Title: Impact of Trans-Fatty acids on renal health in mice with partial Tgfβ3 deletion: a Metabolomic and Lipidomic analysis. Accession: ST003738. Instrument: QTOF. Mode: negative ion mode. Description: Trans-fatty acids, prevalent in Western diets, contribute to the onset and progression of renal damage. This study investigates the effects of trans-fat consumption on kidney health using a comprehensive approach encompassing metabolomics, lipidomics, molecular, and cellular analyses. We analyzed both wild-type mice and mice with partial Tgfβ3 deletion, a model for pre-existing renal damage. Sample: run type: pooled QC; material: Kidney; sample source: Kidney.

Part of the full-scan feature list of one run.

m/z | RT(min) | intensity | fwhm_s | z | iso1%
656.884 | 32.31 | 4.6e3 | 34 | - | -
384.935 | 32.32 | 6.6e3 | 45 | - | -
588.897 | 32.32 | 6.3e3 | 31 | 1 | 14
966.001 | 32.34 | 1.1e5 | 1208 | 1 | 18
1035.991 | 32.57 | 1.0e4 | 764 | - | -
394.891 | 32.62 | 5.1e3 | 39 | - | -
326.903 | 32.62 | 4.0e3 | 33 | - | -
226.966 | 32.64 | 4.2e3 | 699 | 1 | 25
93.035 | 32.67 | 1.0e4 | 7 | - | -
317.082 | 32.67 | 8.5e3 | 8 | 1 | 20
805.984 | 32.67 | 4.5e3 | 1097 | - | -
121.030 | 32.69 | 2.8e4 | 7 | 1 | 8
347.093 | 32.69 | 1.5e4 | 8 | - | -
197.061 | 32.69 | 1.3e4 | 7 | 1 | 15
92.027 | 32.69 | 1.1e4 | 7 | - | -
151.040 | 32.69 | 6.0e3 | 7 | - | -
227.071 | 32.69 | 4.6e3 | 7 | - | -
289.087 | 32.71 | 3.1e4 | 9 | 1 | 21
213.056 | 32.71 | 2.9e4 | 8 | 1 | 15
114.989 | 32.71 | 1.3e4 | 23 | 1 | 16
409.108 | 32.71 | 1.1e4 | 8 | 1 | 26
320.886 | 32.71 | 6.5e3 | 12 | - | -
174.956 | 32.72 | 8.6e4 | 6 | 1 | 4
130.966 | 32.72 | 5.3e4 | 7 | 1 | 3
304.914 | 32.72 | 2.9e4 | 4 | 1 | 5
288.936 | 32.72 | 1.2e4 | 5 | 1 | 19
242.943 | 32.72 | 9.7e3 | 607 | - | -
310.931 | 32.72 | 6.0e3 | 614 | - | -
134.865 | 32.72 | 4.1e3 | 13 | - | -
378.918 | 32.74 | 5.2e3 | 702 | - | -
242.986 | 32.76 | 6.0e3 | 46 | - | -
485.140 | 32.77 | 5.7e3 | 9 | 1 | 43
96.961 | 32.79 | 5.0e3 | 13 | - | -
100.934 | 32.82 | 1.9e4 | 18 | - | -
99.926 | 32.82 | 6.6e3 | 14 | - | -
180.974 | 32.87 | 6.6e3 | 38 | - | -
520.909 | 32.89 | 5.4e3 | 31 | - | -
442.973 | 32.91 | 5.9e3 | 74 | - | -
492.970 | 32.91 | 5.1e3 | 65 | 1 | 17
542.967 | 32.91 | 4.0e3 | 68 | 1 | 20
656.884 | 32.92 | 4.2e3 | 28 | - | -
248.961 | 32.94 | 1.2e4 | 35 | - | -
316.948 | 32.94 | 1.0e4 | 32 | - | -
384.935 | 32.96 | 6.6e3 | 33 | - | -
452.922 | 32.96 | 5.5e3 | 29 | - | -
588.897 | 32.97 | 5.7e3 | 29 | - | -
102.934 | 33.14 | 6.2e3 | 48 | - | -
102.975 | 33.24 | 4.5e3 | 95 | - | -
162.893 | 33.26 | 5.0e3 | 101 | - | -
1033.990 | 33.34 | 3.5e5 | 798 | 1 | 18
146.938 | 33.42 | 2.0e4 | 35 | 1 | 5
102.949 | 33.42 | 2.0e4 | 36 | 1 | 4
190.929 | 33.42 | 1.7e4 | 38 | 1 | 8
58.959 | 33.42 | 6.4e3 | 18 | - | -
221.947 | 33.44 | 8.5e3 | 781 | - | -
158.979 | 33.46 | 2.1e4 | 15 | 1 | 20
288.936 | 33.47 | 1.8e4 | 8 | 1 | 18
114.989 | 33.47 | 1.5e4 | 12 | 1 | 15
320.886 | 33.47 | 1.4e4 | 8 | - | -
134.866 | 33.47 | 7.5e3 | 11 | - | -
132.868 | 33.47 | 7.4e3 | 9 | - | -
319.890 | 33.47 | 4.1e3 | 8 | - | -
174.956 | 33.49 | 9.0e4 | 9 | - | -
130.966 | 33.49 | 5.7e4 | 8 | 1 | 3
304.914 | 33.49 | 3.9e4 | 7 | - | -
101.941 | 33.49 | 1.3e4 | 796 | - | -
434.871 | 33.49 | 6.3e3 | 6 | - | -
92.920 | 33.49 | 5.8e3 | 23 | - | -
126.881 | 33.51 | 1.2e4 | 13 | - | -
191.947 | 33.51 | 9.5e3 | 8 | - | -
164.928 | 33.51 | 6.4e3 | 10 | - | -
136.910 | 33.51 | 5.7e3 | 12 | - | -
321.903 | 33.51 | 4.9e3 | 6 | - | -
120.938 | 33.51 | 4.4e3 | 10 | - | -
844.946 | 33.52 | 5.8e4 | 27 | 1 | 15
794.950 | 33.52 | 5.3e4 | 34 | 1 | 14
894.943 | 33.52 | 5.3e4 | 24 | 1 | 18
730.954 | 33.52 | 3.7e4 | 22 | - | -
944.939 | 33.52 | 3.6e4 | 59 | 1 | 19
780.951 | 33.52 | 3.2e4 | 21 | 1 | 15
745.956 | 33.52 | 7.5e3 | 27 | - | -
110.977 | 33.52 | 7.2e3 | 9 | - | -
955.970 | 33.52 | 5.2e3 | 45 | - | -
988.930 | 33.52 | 4.5e3 | 14 | 1 | 29
800.956 | 33.52 | 4.2e3 | 37 | - | -
850.952 | 33.52 | 4.1e3 | 36 | 1 | 24
750.959 | 33.52 | 4.0e3 | 64 | - | -
830.948 | 33.54 | 2.6e4 | 16 | 1 | 16
880.944 | 33.54 | 1.6e4 | 18 | 1 | 20
930.940 | 33.54 | 8.3e3 | 26 | - | -
128.878 | 33.54 | 8.1e3 | 15 | - | -
233.861 | 33.54 | 6.0e3 | 10 | - | -
938.933 | 33.54 | 6.0e3 | 16 | 1 | 21
278.987 | 33.57 | 5.7e3 | 8 | - | -
328.983 | 33.57 | 5.7e3 | 7 | - | -
228.991 | 33.57 | 4.6e3 | 10 | - | -
380.977 | 33.59 | 1.7e5 | 7 | 1 | 7
330.980 | 33.59 | 1.6e5 | 7 | 1 | 6
430.974 | 33.59 | 1.5e5 | 13 | 1 | 8
280.984 | 33.59 | 1.3e5 | 7 | 1 | 6
160.842 | 33.59 | 1.0e5 | 6 | 1 | 2
230.986 | 33.59 | 8.1e4 | 7 | 1 | 5
197.808 | 33.59 | 4.8e4 | 5 | - | -
130.993 | 33.59 | 4.7e4 | 10 | 1 | 3
180.989 | 33.59 | 4.0e4 | 8 | 1 | 4
195.811 | 33.59 | 3.9e4 | 5 | - | -
164.836 | 33.59 | 3.1e4 | 6 | - | -
199.805 | 33.59 | 2.3e4 | 5 | - | -
544.966 | 33.59 | 2.3e4 | 17 | 1 | 11
494.969 | 33.59 | 1.5e4 | 14 | 1 | 10
179.840 | 33.59 | 9.0e3 | 4 | - | -
273.827 | 33.59 | 8.2e3 | 4 | - | -
181.838 | 33.59 | 7.8e3 | 4 | - | -
444.973 | 33.59 | 6.9e3 | 14 | - | -
275.824 | 33.59 | 6.8e3 | 4 | - | -
156.997 | 33.59 | 6.6e3 | 10 | - | -
144.871 | 33.59 | 6.1e3 | 7 | - | -
158.847 | 33.59 | 6.1e3 | 6 | - | -
98.956 | 33.59 | 5.4e3 | 14 | - | -
238.858 | 33.59 | 5.1e3 | 9 | - | -
480.971 | 33.61 | 1.3e5 | 15 | 1 | 9
530.968 | 33.61 | 1.0e5 | 16 | 1 | 10
125.873 | 33.61 | 1.0e5 | 11 | - | -
580.964 | 33.61 | 7.9e4 | 17 | 1 | 11
127.870 | 33.61 | 6.6e4 | 11 | - | -
644.960 | 33.61 | 4.3e4 | 18 | 1 | 14
594.963 | 33.61 | 3.3e4 | 17 | 1 | 13
265.148 | 33.61 | 2.0e4 | 17 | 1 | 12
289.906 | 33.61 | 1.5e4 | 6 | 1 | 18
129.868 | 33.61 | 1.1e4 | 11 | - | -
363.925 | 33.61 | 1.0e4 | 7 | 1 | 28
168.989 | 33.61 | 8.8e3 | 21 | - | -
141.868 | 33.61 | 7.9e3 | 9 | - | -
123.878 | 33.61 | 6.5e3 | 12 | - | -
215.887 | 33.61 | 5.9e3 | 6 | - | -
200.864 | 33.61 | 5.2e3 | 6 | - | -
201.802 | 33.61 | 4.8e3 | 4 | - | -
143.865 | 33.61 | 4.6e3 | 10 | - | -
217.884 | 33.61 | 4.6e3 | 7 | - | -
550.973 | 33.61 | 4.5e3 | 15 | - | -
235.858 | 33.61 | 4.1e3 | 10 | - | -
630.961 | 33.62 | 5.9e4 | 18 | 1 | 12
694.957 | 33.62 | 5.4e4 | 19 | 1 | 13
744.954 | 33.62 | 5.0e4 | 21 | - | -
680.958 | 33.62 | 4.8e4 | 19 | 1 | 13
309.174 | 33.62 | 9.2e3 | 13 | 1 | 16
838.940 | 33.62 | 7.6e3 | 23 | 1 | 21
181.926 | 33.62 | 6.9e3 | 19 | - | -
297.153 | 33.62 | 6.2e3 | 15 | 1 | 19
650.966 | 33.62 | 4.8e3 | 21 | - | -
600.969 | 33.62 | 4.8e3 | 25 | - | -
700.963 | 33.62 | 4.7e3 | 23 | 1 | 20
180.917 | 33.62 | 4.4e3 | 19 | - | -
325.185 | 33.64 | 4.1e4 | 15 | 1 | 18
311.169 | 33.64 | 2.1e4 | 15 | 1 | 22
254.937 | 33.64 | 9.0e3 | 15 | 1 | 28
299.935 | 33.64 | 7.6e3 | 15 | 1 | 21
888.937 | 33.64 | 6.7e3 | 17 | - | -
731.957 | 33.64 | 5.4e3 | 22 | - | -
353.201 | 33.64 | 4.6e3 | 14 | 1 | 21
375.951 | 33.66 | 7.0e3 | 12 | 1 | 26
93.909 | 33.66 | 4.3e3 | 27 | - | -
135.903 | 33.66 | 4.0e3 | 26 | - | -
91.912 | 33.67 | 1.2e4 | 25 | - | -
293.179 | 33.67 | 8.9e3 | 12 | 1 | 16
588.956 | 33.76 | 1.7e4 | 14 | 1 | 13
339.200 | 33.76 | 9.5e3 | 19 | 1 | 23
638.953 | 33.77 | 1.8e4 | 14 | 1 | 15
688.950 | 33.77 | 1.6e4 | 17 | 1 | 16
538.959 | 33.77 | 1.4e4 | 15 | 1 | 13
488.963 | 33.77 | 1.1e4 | 16 | 1 | 15
438.966 | 33.77 | 8.7e3 | 16 | 1 | 14
738.946 | 33.79 | 1.3e4 | 23 | 1 | 18
118.993 | 33.79 | 8.9e3 | 66 | - | -
206.973 | 33.81 | 2.5e4 | 65 | - | -
162.983 | 33.81 | 1.9e4 | 67 | - | -
180.973 | 33.82 | 3.0e4 | 127 | - | -
226.998 | 33.82 | 1.4e4 | 111 | - | -
192.993 | 33.82 | 1.1e4 | 61 | - | -
136.984 | 33.84 | 3.0e4 | 117 | - | -
134.988 | 33.84 | 1.4e4 | 78 | - | -
788.943 | 33.84 | 8.8e3 | 33 | 1 | 20
352.859 | 33.84 | 5.2e3 | 95 | - | -
388.969 | 33.84 | 5.0e3 | 18 | - | -
108.989 | 33.84 | 4.4e3 | 110 | - | -
252.997 | 33.86 | 1.4e4 | 71 | 1 | 12
92.994 | 33.86 | 1.2e4 | 88 | - | -
149.004 | 33.86 | 8.5e3 | 57 | - | -
178.978 | 33.87 | 1.3e4 | 73 | 1 | 6
191.954 | 33.87 | 4.2e3 | 110 | - | -
206.988 | 33.89 | 1.4e4 | 65 | 1 | 11
90.998 | 33.89 | 5.1e3 | 57 | - | -
147.965 | 33.91 | 5.1e3 | 123 | - | -
236.953 | 33.94 | 4.3e3 | 41 | - | -
155.989 | 33.97 | 5.0e3 | 27 | - | -
644.959 | 34.72 | 4.1e3 | 164 | - | -
694.956 | 35.31 | 5.3e3 | 185 | - | -
213.056 | 39.84 | 6.7e3 | 8 | - | -
121.029 | 39.86 | 4.3e3 | 10 | 1 | 14
